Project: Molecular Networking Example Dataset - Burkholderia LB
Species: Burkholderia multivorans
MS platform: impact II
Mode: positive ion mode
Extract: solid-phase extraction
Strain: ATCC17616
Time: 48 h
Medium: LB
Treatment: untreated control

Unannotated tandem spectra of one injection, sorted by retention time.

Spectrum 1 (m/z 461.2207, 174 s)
360.187 4
251.083 100
183.149 5
70.065 15

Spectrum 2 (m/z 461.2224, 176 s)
263.139 4
251.083 100
183.149 9
104.053 7
70.065 12

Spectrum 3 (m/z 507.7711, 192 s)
507.772 72
498.767 20
474.211 15
399.716 10
363.178 21
345.167 12
314.171 100
266.125 23
237.116 9
235.120 8
217.118 74
155.093 10
110.071 18
70.064 47

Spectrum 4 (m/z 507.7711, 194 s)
507.772 73
498.767 21
474.211 16
399.717 10
363.178 22
346.152 13
314.171 100
266.125 24
237.117 8
235.119 7
217.118 74
155.093 11
110.071 19
70.064 46

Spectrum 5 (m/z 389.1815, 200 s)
389.182 100
380.177 12
279.134 12
211.146 6
70.065 30

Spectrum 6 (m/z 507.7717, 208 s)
507.771 71
498.766 22
474.210 15
399.719 8
363.177 17
346.150 14
314.170 100
266.124 22
237.116 6
217.118 74
155.092 9
126.055 7
110.071 20
70.064 49

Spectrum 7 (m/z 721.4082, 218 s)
721.408 100
449.236 18
343.124 4
318.213 21
273.181 3
255.170 3
244.092 4
231.181 28
219.061 3
213.171 3
200.139 8
131.081 5
98.060 11
86.059 7

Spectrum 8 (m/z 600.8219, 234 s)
600.821 100
592.313 9
500.272 10
474.211 9
363.178 7
342.184 5
326.174 8
278.150 12
266.124 14
227.104 6
205.117 7
181.097 6
110.071 5
72.080 15

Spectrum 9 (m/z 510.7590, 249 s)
474.209 6
346.151 5
336.152 5
267.110 100
244.130 19
217.120 7
211.144 4
183.149 6
147.076 6
130.050 3
110.071 13
70.064 27

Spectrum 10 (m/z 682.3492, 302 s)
682.354 100
577.287 5
513.258 4
499.259 4
439.294 6
363.180 6
325.188 3
296.161 4
235.120 8
229.155 5
211.145 14
183.150 14
110.072 13
70.065 9

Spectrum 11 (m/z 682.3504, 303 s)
682.353 100
513.255 3
439.293 7
395.231 3
363.179 6
296.161 4
235.119 8
229.155 6
211.145 12
183.150 12
110.071 10
70.065 8

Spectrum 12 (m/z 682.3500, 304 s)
682.350 100
530.300 5
439.293 6
235.118 7
229.156 8
211.145 14
183.150 11
110.071 9
70.065 11
